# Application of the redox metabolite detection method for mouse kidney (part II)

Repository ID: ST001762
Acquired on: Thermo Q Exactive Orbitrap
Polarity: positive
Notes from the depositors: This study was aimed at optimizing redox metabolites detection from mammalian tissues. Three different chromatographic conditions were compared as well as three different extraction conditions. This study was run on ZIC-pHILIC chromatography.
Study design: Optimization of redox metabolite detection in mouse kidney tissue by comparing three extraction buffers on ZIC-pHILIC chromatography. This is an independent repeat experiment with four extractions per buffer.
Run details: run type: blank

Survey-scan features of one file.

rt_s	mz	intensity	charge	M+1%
5	74.096	9.6e7	-	-
8	189.148	4.4e4	-	-
10	74.096	8.4e7	-	-
10	712.644	4.5e4	-	-
13	115.095	4.8e4	-	-
13	146.173	4.1e4	-	-
14	74.094	2.5e5	-	-
14	160.133	4.2e4	-	-
14	201.160	4.1e4	-	-
17	149.013	2.0e5	-	-
19	130.159	2.0e6	-	-
19	186.185	4.4e4	-	-
20	758.221	4.2e4	-	-
22	74.079	1.6e5	-	-
23	130.086	3.5e4	-	-
25	366.874	4.6e4	-	-
25	252.997	4.4e4	-	-
25	342.300	3.7e4	-	-
25	139.018	3.5e4	-	-
26	74.096	5.7e7	-	-
26	124.087	1.2e6	-	-
26	184.920	3.7e4	-	-
26	934.872	3.6e4	-	-
26	309.227	3.4e4	-	-
28	223.063	4.0e4	-	-
28	890.815	3.5e4	-	-
29	140.082	3.9e4	-	-
29	825.772	3.6e4	-	-
29	187.144	3.5e4	-	-
31	865.803	4.9e4	-	-
31	452.394	4.7e4	-	-
31	147.080	3.8e4	-	-
31	257.222	3.7e4	-	-
34	197.153	5.0e4	-	-
35	139.075	4.2e4	-	-
37	268.104	3.7e4	-	-
40	85.076	2.2e5	-	-
40	75.103	7.0e4	-	-
40	74.103	5.5e4	-	-
41	127.112	3.8e4	-	-
41	237.225	3.7e4	-	-
46	74.096	4.0e7	-	-
46	153.127	4.9e4	-	-
49	341.397	4.4e4	-	-
50	580.322	3.9e4	-	-
52	853.803	3.6e4	-	-
53	74.096	3.7e7	-	-
53	129.091	4.4e4	-	-
53	359.196	4.0e4	-	-
53	863.788	3.7e4	-	-
53	283.165	3.7e4	-	-
53	274.256	3.4e4	-	-
55	140.082	7.6e4	-	-
55	394.353	6.5e4	-	-
55	195.088	3.8e4	-	-
56	220.199	3.9e4	-	-
56	185.117	3.7e4	-	-
58	300.201	3.7e4	-	-
58	384.310	3.7e4	-	-
58	231.206	3.6e4	-	-
59	235.180	4.7e4	-	-
61	124.087	1.6e6	-	-
61	85.076	4.0e5	-	-
61	99.055	8.4e4	-	-
61	337.296	4.6e4	-	-
61	128.071	3.7e4	-	-
62	201.160	4.6e4	-	-
64	880.827	4.0e4	-	-
64	294.206	4.0e4	-	-
64	287.221	4.0e4	-	-
65	74.096	3.0e7	-	-
65	130.159	3.6e6	-	-
67	193.122	3.6e4	-	-
68	147.080	3.7e4	-	-
68	127.086	3.6e4	-	-
70	250.891	5.6e4	-	-
70	654.567	4.2e4	-	-
71	74.080	6.3e4	-	-
71	901.804	3.6e4	-	-
71	162.929	3.6e4	-	-
73	74.113	7.4e4	-	-
73	144.175	4.0e4	-	-
73	229.235	3.7e4	-	-
73	489.359	3.5e4	-	-
76	202.921	3.5e4	-	-
76	863.788	3.5e4	-	-
77	242.222	3.4e4	-	-
79	242.284	3.5e4	-	-
80	834.753	4.4e4	-	-
83	195.088	3.5e4	-	-
85	74.096	2.4e7	-	-
86	85.076	3.3e5	-	-
86	101.071	7.0e4	-	-
86	122.071	3.4e4	-	-
88	209.165	3.7e4	-	-
89	74.096	2.3e7	-	-
89	183.138	4.2e4	-	-
91	193.170	3.7e4	-	-
94	140.082	5.2e4	-	-
94	875.787	4.4e4	-	-
94	292.284	3.9e4	-	-
94	447.396	3.5e4	-	-
97	74.094	1.2e5	-	-
107	512.416	3.7e4	-	-
109	554.176	1.9e5	1	38
109	628.194	1.9e5	1	46
109	702.213	1.7e5	1	55
109	776.231	1.2e5	1	77
109	74.094	1.2e5	-	-
109	850.250	8.0e4	-	-
109	851.251	7.7e4	-	-
109	539.163	4.7e4	-	-
109	356.222	3.5e4	-	-
110	463.130	9.1e4	1	39
110	480.158	8.7e4	-	-
110	445.120	5.8e4	-	-
110	924.269	5.0e4	1	83
112	371.101	2.0e5	1	26
112	389.111	1.5e5	1	32
112	434.169	6.0e4	-	-
112	199.123	3.4e4	-	-
113	610.184	2.3e5	1	57
113	223.063	1.7e5	-	-
113	297.082	1.6e5	-	-
113	684.203	1.4e5	1	63
113	538.163	1.1e5	-	-
113	324.217	7.1e4	-	-
113	508.189	6.0e4	-	-
113	613.182	5.2e4	-	-
115	759.222	5.2e4	-	-
115	280.162	4.0e4	-	-
115	298.082	3.4e4	-	-
116	74.096	1.9e7	-	-
119	74.096	1.6e7	-	-
119	288.217	6.6e4	-	-
119	169.086	4.6e4	-	-
119	760.221	4.3e4	-	-
119	832.239	3.4e4	1	80
121	388.342	4.3e4	-	-
122	238.199	1.0e5	-	-
122	758.222	6.5e4	-	-
122	185.117	4.3e4	-	-
124	115.095	3.5e4	-	-
125	220.177	4.6e4	-	-
125	173.153	3.9e4	-	-
125	115.112	3.6e4	-	-
127	159.157	5.4e4	-	-
127	215.164	4.5e4	-	-
127	220.199	4.2e4	-	-
128	237.196	6.2e5	-	-
128	177.148	1.1e5	-	-
128	193.122	3.7e4	-	-
128	118.068	3.7e4	-	-
130	496.340	7.7e4	-	-
130	140.082	5.1e4	-	-
130	907.849	4.5e4	-	-
130	447.396	4.2e4	-	-
130	188.129	4.1e4	-	-
130	183.101	4.1e4	-	-
130	309.227	3.6e4	-	-
131	183.138	4.4e4	-	-
131	237.169	3.8e4	-	-
131	341.397	3.4e4	-	-
133	103.075	5.4e4	-	-
133	189.148	4.2e4	-	-
134	229.235	3.5e4	-	-
134	289.248	3.5e4	-	-
136	238.099	3.7e4	-	-
139	290.269	4.3e4	-	-
139	199.123	3.7e4	-	-
142	211.180	2.5e5	-	-
142	229.086	4.4e4	-	-
142	449.294	4.0e4	-	-
142	332.185	3.8e4	-	-
143	476.322	3.8e4	-	-
143	344.228	3.5e4	-	-
145	199.217	5.9e4	-	-
145	172.181	5.7e4	-	-
146	192.138	1.8e5	-	-
146	166.097	1.1e5	-	-
146	137.082	7.7e4	-	-
146	300.201	7.2e4	-	-
146	117.066	7.0e4	-	-
146	154.097	4.7e4	-	-
146	212.184	4.1e4	-	-
146	126.066	3.9e4	-	-
146	435.175	3.4e4	-	-
148	239.148	1.5e5	-	-
148	256.175	1.0e5	-	-
148	165.113	5.5e4	-	-
149	74.096	1.4e7	-	-
149	250.891	3.8e4	-	-
151	158.165	4.3e4	-	-
151	147.080	4.2e4	-	-
152	74.096	1.3e7	-	-
152	162.929	3.9e4	-	-
152	202.921	3.6e4	-	-
152	212.149	3.4e4	-	-
154	125.096	5.2e4	-	-
158	74.096	1.2e7	-	-
158	210.181	5.9e4	-	-
160	124.087	1.2e6	-	-
160	123.079	1.9e5	-	-
160	101.071	1.4e5	-	-
160	140.082	1.4e5	-	-
160	230.175	4.5e4	-	-
160	99.055	4.0e4	-	-
160	382.877	3.5e4	-	-
160	157.086	3.4e4	-	-
161	115.095	3.6e4	-	-
170	462.296	4.1e4	-	-
170	168.123	4.0e4	-	-
170	173.136	3.5e4	-	-
172	388.393	4.1e4	-	-
172	177.054	3.5e4	-	-
175	933.864	3.6e4	-	-
176	364.342	3.9e4	-	-
178	74.096	9.7e6	-	-
179	284.149	4.5e4	-	-
181	74.096	1.2e7	-	-
181	185.201	5.1e4	-	-
181	321.913	3.8e4	-	-
181	264.253	3.4e4	-	-
182	300.201	4.3e4	-	-
182	344.316	4.2e4	-	-
182	356.222	3.6e4	-	-
182	289.273	3.5e4	-	-
184	359.196	3.6e4	-	-
187	186.160	3.4e4	-	-
188	229.235	3.6e4	-	-
191	179.126	3.8e4	-	-
193	156.102	3.8e4	-	-
202	229.086	4.3e4	-	-
202	268.103	3.7e4	-	-
202	147.080	3.6e4	-	-
202	106.086	3.5e4	-	-
203	342.170	3.7e4	-	-
203	191.111	3.7e4	-	-
205	849.772	3.8e4	-	-
206	140.082	5.8e4	-	-
206	101.071	4.7e4	-	-
206	98.071	4.7e4	-	-
206	130.086	4.0e4	-	-
206	117.066	3.9e4	-	-
208	74.096	9.3e6	-	-
209	178.122	2.6e5	-	-
209	253.179	4.6e4	-	-
209	220.199	4.2e4	-	-
209	193.122	3.6e4	-	-
209	518.900	3.5e4	-	-
209	189.123	3.4e4	-	-
211	174.112	3.4e4	-	-
214	171.185	1.0e5	-	-
214	929.834	3.8e4	-	-
215	212.212	4.1e4	-	-
218	422.338	4.1e4	-	-
220	214.253	3.8e4	-	-
221	400.254	3.7e4	-	-
223	388.342	4.1e4	-	-
226	403.916	3.5e4	-	-
227	305.268	3.7e4	-	-
227	360.977	3.7e4	-	-
229	432.238	6.1e4	-	-
229	478.389	4.6e4	-	-
229	382.877	3.4e4	-	-
230	173.136	4.4e4	-	-
235	107.967	3.8e4	-	-
242	336.105	5.4e4	-	-
242	186.185	4.4e4	-	-
242	149.060	4.0e4	-	-
244	287.221	4.2e4	-	-
245	74.099	6.4e4	-	-
245	189.148	4.5e4	-	-
245	185.153	3.9e4	-	-
245	289.273	3.6e4	-	-
245	169.086	3.4e4	-	-
247	191.128	3.8e4	-	-
247	341.397	3.6e4	-	-
247	712.644	3.6e4	-	-
247	862.784	3.5e4	-	-
250	588.446	3.6e4	-	-
251	154.086	4.3e4	-	-
251	139.075	3.9e4	-	-
251	327.253	3.4e4	-	-
253	288.253	3.8e4	-	-
253	268.104	3.5e4	-	-
256	140.082	1.1e5	-	-
256	125.090	4.6e4	-	-
256	468.389	4.6e4	-	-
256	280.162	4.1e4	-	-
256	163.112	3.8e4	-	-
256	85.076	3.6e4	-	-
256	143.081	3.6e4	-	-
257	327.078	4.8e4	-	-
257	158.173	4.2e4	-	-
259	449.293	3.6e4	-	-
259	685.203	3.5e4	-	-
259	880.826	3.4e4	-	-
260	194.154	4.3e4	-	-
260	488.300	3.5e4	-	-
262	74.096	7.4e6	-	-
266	74.096	7.0e6	-	-
266	332.999	3.4e4	-	-
268	157.170	3.6e5	-	-
268	278.269	5.7e4	-	-
268	89.107	3.5e4	-	-
268	126.066	3.4e4	-	-
272	512.415	4.1e4	-	-
272	464.144	3.8e4	-	-
272	169.086	3.7e4	-	-
275	212.164	5.3e4	-	-
275	229.216	4.9e4	-	-
275	220.177	4.7e4	-	-
277	415.042	9.4e4	-	-
277	235.913	7.2e4	-	-
277	358.980	6.2e4	-	-
277	105.954	4.8e4	-	-
277	234.149	4.1e4	-	-
277	193.159	3.8e4	-	-
278	233.914	9.0e4	-	-
278	338.341	6.6e4	-	-
278	476.322	3.9e4	-	-
278	471.105	3.8e4	-	-
278	275.258	3.6e4	-	-
280	313.176	4.6e4	-	-
280	280.104	3.7e4	-	-
281	101.071	8.2e4	-	-
281	85.076	3.4e4	-	-
283	130.159	9.5e5	-	-
284	74.096	6.7e6	-	-
289	504.861	4.1e4	-	-
292	332.185	4.3e4	-	-
295	112.087	1.7e5	-	-
295	140.082	1.6e5	-	-
295	122.071	9.0e4	-	-
295	125.082	6.4e4	-	-
295	117.066	6.3e4	-	-
295	127.087	5.9e4	-	-
295	128.082	5.0e4	-	-
295	309.227	4.4e4	-	-
295	359.196	4.4e4	-	-
295	201.160	4.3e4	-	-
295	209.165	4.1e4	-	-
295	448.350	3.6e4	-	-
295	260.149	3.4e4	-	-
296	74.098	5.7e4	-	-
296	404.236	3.5e4	-	-
298	242.222	1.7e5	-	-
298	284.149	3.9e4	-	-
302	252.123	3.9e4	-	-
305	103.955	9.5e4	-	-
305	187.144	4.0e4	-	-
307	415.211	5.9e4	-	-
310	148.025	5.5e4	-	-
311	145.985	7.6e4	-	-
311	74.099	5.5e4	-	-
313	149.060	4.1e4	-	-
316	156.102	4.8e4	-	-
316	221.153	3.9e4	-	-
316	257.222	3.8e4	-	-
316	341.397	3.8e4	-	-
316	426.884	3.7e4	-	-
320	403.305	5.4e4	-	-
320	262.143	5.3e4	-	-
320	318.153	3.7e4	-	-
320	147.984	3.6e4	-	-
320	257.153	3.5e4	-	-
323	203.143	3.5e4	-	-
324	143.154	1.3e5	-	-
324	315.253	3.6e4	-	-
324	107.967	3.4e4	-	-
326	173.136	4.1e4	-	-
329	139.075	3.5e4	-	-
333	268.104	3.5e4	-	-
339	165.091	3.6e4	-	-
342	125.107	3.4e4	-	-
345	228.207	5.7e4	-	-
353	239.128	3.7e4	-	-
354	169.086	4.1e4	-	-
356	145.122	3.6e4	-	-
357	417.040	6.3e4	-	-
363	74.096	5.1e6	-	-
363	170.129	3.4e4	-	-
365	142.086	3.6e4	-	-
369	180.102	4.7e4	-	-
369	405.300	4.0e4	-	-
369	139.075	3.4e4	-	-
374	74.096	5.2e6	-	-
386	74.096	5.6e6	-	-
386	200.128	4.0e4	-	-
392	444.894	4.6e4	-	-
393	214.191	7.1e4	-	-
398	144.982	1.6e6	-	-
398	146.980	7.1e5	-	-
398	121.966	7.0e4	-	-
398	473.320	6.1e4	-	-
398	168.149	4.5e4	-	-
398	930.846	3.4e4	-	-
401	183.138	4.4e4	-	-
401	210.112	3.7e4	-	-
